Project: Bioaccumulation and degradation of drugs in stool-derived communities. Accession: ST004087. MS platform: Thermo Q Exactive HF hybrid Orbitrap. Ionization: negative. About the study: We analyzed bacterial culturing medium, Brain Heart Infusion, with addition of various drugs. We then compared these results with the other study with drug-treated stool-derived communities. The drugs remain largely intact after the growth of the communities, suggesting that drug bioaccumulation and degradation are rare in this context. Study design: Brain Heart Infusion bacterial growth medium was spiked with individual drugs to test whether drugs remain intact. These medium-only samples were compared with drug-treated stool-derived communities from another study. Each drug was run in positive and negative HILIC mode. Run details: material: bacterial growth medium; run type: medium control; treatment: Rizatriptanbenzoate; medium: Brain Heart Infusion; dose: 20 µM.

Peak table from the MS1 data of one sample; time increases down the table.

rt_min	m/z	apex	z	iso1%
2.44	301.141	5.6e5	1	17
2.44	78.985	5.3e5	-	-
2.44	397.020	4.0e5	-	-
2.44	193.073	3.9e5	-	-
2.44	335.074	3.9e5	-	-
2.44	369.178	3.6e5	-	-
2.44	98.024	3.5e5	-	-
2.44	201.051	3.3e5	-	-
2.44	274.120	3.3e5	1	28
2.44	351.060	3.2e5	-	-
2.44	201.088	2.8e5	-	-
2.44	371.230	2.7e5	-	-
2.44	471.283	2.5e5	-	-
2.44	147.029	2.5e5	-	-
2.44	294.083	2.2e5	-	-
2.44	273.109	1.8e5	-	-
2.44	157.025	1.8e5	-	-
2.44	391.139	1.8e5	-	-
2.44	283.945	1.7e5	-	-
2.44	287.968	1.7e5	-	-
2.44	334.978	1.6e5	-	-
2.44	162.048	1.5e5	-	-
2.44	240.099	1.4e5	-	-
2.44	144.991	1.4e5	-	-
2.44	469.231	1.3e5	-	-
2.44	405.154	1.3e5	-	-
2.45	287.125	9.3e5	1	13
2.45	259.049	8.6e5	-	-
2.45	61.987	8.2e5	-	-
2.45	68.995	8.0e5	-	-
2.45	277.119	7.1e5	1	18
2.45	302.136	6.9e5	-	-
2.45	304.134	4.5e5	-	-
2.45	191.019	4.1e5	-	-
2.45	176.002	4.1e5	-	-
2.45	257.114	3.6e5	-	-
2.45	156.093	3.6e5	-	-
2.45	219.077	3.5e5	-	-
2.45	429.199	3.2e5	-	-
2.45	617.277	3.1e5	1	43
2.45	274.093	3.1e5	-	-
2.45	243.062	2.7e5	-	-
2.45	121.038	2.7e5	-	-
2.45	158.045	2.7e5	-	-
2.45	362.176	2.6e5	-	-
2.45	442.267	2.3e5	-	-
2.45	218.067	2.2e5	-	-
2.45	246.062	2.0e5	-	-
2.45	345.131	1.9e5	-	-
2.45	284.045	1.7e5	-	-
2.45	387.061	1.7e5	-	-
2.45	357.178	1.6e5	-	-
2.45	356.066	1.6e5	-	-
2.45	457.183	1.5e5	-	-
2.45	338.111	1.5e5	-	-
2.45	385.173	1.4e5	-	-
2.46	231.099	1.2e6	1	8
2.46	187.941	1.0e6	-	-
2.46	187.072	9.9e5	-	-
2.46	242.052	9.7e5	1	8
2.46	445.183	8.2e5	1	24
2.46	510.267	6.4e5	1	25
2.46	232.931	5.5e5	-	-
2.46	229.937	2.6e5	-	-
2.46	409.246	2.1e5	-	-
2.46	267.010	2.0e5	-	-
2.46	367.136	1.8e5	-	-
2.47	142.050	1.4e6	1	6
2.47	756.395	7.6e5	1	43
2.47	322.114	7.2e5	-	-
2.47	366.180	6.9e5	1	21
2.47	272.162	5.8e5	-	-
2.47	367.105	3.3e5	-	-
2.47	501.199	2.6e5	-	-
2.47	175.024	1.9e5	-	-
2.47	217.083	1.9e5	-	-
2.47	444.197	1.6e5	-	-
2.47	375.178	1.4e5	-	-
2.47	355.199	1.4e5	-	-
2.47	279.135	8.0e5	-	-
2.47	190.928	5.8e5	-	-
2.47	245.096	4.0e5	-	-
2.47	376.188	4.0e5	-	-
2.47	363.178	3.6e5	-	-
2.47	174.077	3.3e5	-	-
2.47	146.938	3.0e5	-	-
2.47	144.077	3.0e5	-	-
2.47	459.199	2.4e5	-	-
2.47	323.102	2.1e5	-	-
2.47	470.262	2.0e5	-	-
2.47	392.183	1.7e5	-	-
2.47	245.043	1.6e5	-	-
2.47	217.013	1.5e5	-	-
2.47	358.199	1.4e5	-	-
2.47	235.926	1.4e5	-	-
2.48	365.120	1.2e6	-	-
2.48	409.147	1.0e6	-	-
2.48	305.081	8.9e5	-	-
2.48	177.040	5.5e5	-	-
2.48	401.157	5.0e5	-	-
2.48	88.039	3.6e5	-	-
2.48	236.093	3.6e5	-	-
2.48	284.162	3.0e5	-	-
2.48	131.045	2.8e5	-	-
2.48	117.928	2.8e5	-	-
2.48	201.957	2.7e5	-	-
2.48	333.131	2.7e5	-	-
2.48	316.115	2.5e5	-	-
2.48	260.104	2.3e5	-	-
2.48	314.136	2.2e5	-	-
2.48	657.326	2.1e5	-	-
2.48	444.247	1.8e5	-	-
2.48	170.045	1.8e5	-	-
2.48	141.066	1.5e5	-	-
2.48	224.067	1.3e5	-	-
2.49	393.188	1.5e6	1	18
2.49	221.093	1.4e6	1	15
2.49	313.114	4.9e5	-	-
2.49	297.070	4.4e5	-	-
2.49	134.046	4.0e5	-	-
2.49	396.033	2.8e5	-	-
2.49	102.019	1.6e5	-	-
2.49	379.136	1.5e5	-	-
2.49	143.034	1.1e6	1	7
2.49	129.936	4.9e5	-	-
2.49	131.034	4.8e5	-	-
2.49	187.022	4.0e5	-	-
2.49	266.088	3.2e5	-	-
2.49	252.099	3.0e5	-	-
2.49	174.926	2.0e5	-	-
2.50	261.979	1.4e5	-	-
2.51	269.112	6.9e5	1	13
2.51	289.081	3.8e5	-	-
2.51	523.253	2.7e5	-	-
2.51	326.125	2.7e5	-	-
2.51	357.068	1.6e5	-	-
2.51	281.112	1.6e5	-	-
2.51	405.087	1.5e5	-	-
2.51	793.362	1.3e5	2	156
2.51	248.054	1.4e6	1	11
2.51	792.861	1.0e6	1	20
2.51	267.060	8.0e5	-	-
2.51	758.867	6.2e5	-	-
2.51	690.880	4.8e5	-	-
2.51	335.047	4.6e5	-	-
2.51	826.855	4.3e5	-	-
2.51	622.892	3.0e5	-	-
2.51	102.956	2.9e5	-	-
2.51	337.100	2.7e5	-	-
2.51	452.017	2.6e5	-	-
2.51	894.843	2.6e5	-	-
2.51	403.035	2.2e5	-	-
2.51	725.376	2.0e5	-	-
2.51	827.357	1.5e5	-	-
2.51	691.382	1.4e5	-	-
2.51	861.350	1.3e5	2	52
2.52	316.041	9.7e5	1	15
2.52	860.849	6.7e5	1	10
2.52	384.029	3.8e5	-	-
2.52	84.990	1.9e5	-	-
2.52	62.240	1.3e5	-	-
2.53	184.059	4.1e5	-	-
2.53	228.049	2.4e5	-	-
2.53	296.036	1.3e5	-	-
2.54	391.071	2.9e5	-	-
2.54	129.038	1.5e6	-	-
2.54	160.061	1.1e6	1	6
2.54	323.084	7.5e5	-	-
2.54	132.923	7.4e5	-	-
2.54	299.122	6.3e5	-	-
2.54	475.181	4.8e5	-	-
2.54	671.936	2.8e5	-	-
2.54	495.190	2.5e5	-	-
2.54	353.094	1.8e5	-	-
2.54	367.110	1.6e5	-	-
2.54	543.169	1.4e5	-	-
2.54	142.928	1.4e5	-	-
2.54	102.931	1.4e5	-	-
2.55	331.998	1.4e6	1	10
2.55	399.985	1.1e6	-	-
2.55	173.926	8.2e5	-	-
2.55	467.973	6.5e5	-	-
2.55	101.933	5.7e5	-	-
2.55	116.920	5.2e5	-	-
2.55	535.960	4.4e5	-	-
2.55	99.925	3.7e5	-	-
2.55	285.107	3.7e5	-	-
2.55	603.948	3.7e5	-	-
2.55	129.935	3.3e5	-	-
2.55	145.923	3.3e5	-	-
2.55	113.925	3.0e5	-	-
2.55	739.923	2.6e5	-	-
2.55	98.938	2.6e5	-	-
2.55	297.070	2.4e5	-	-
2.55	156.077	1.9e5	-	-
2.55	360.128	1.6e5	-	-
2.56	227.077	1.1e6	-	-
2.56	223.083	4.0e5	-	-
2.56	201.981	3.1e5	-	-
2.56	521.186	1.5e5	-	-
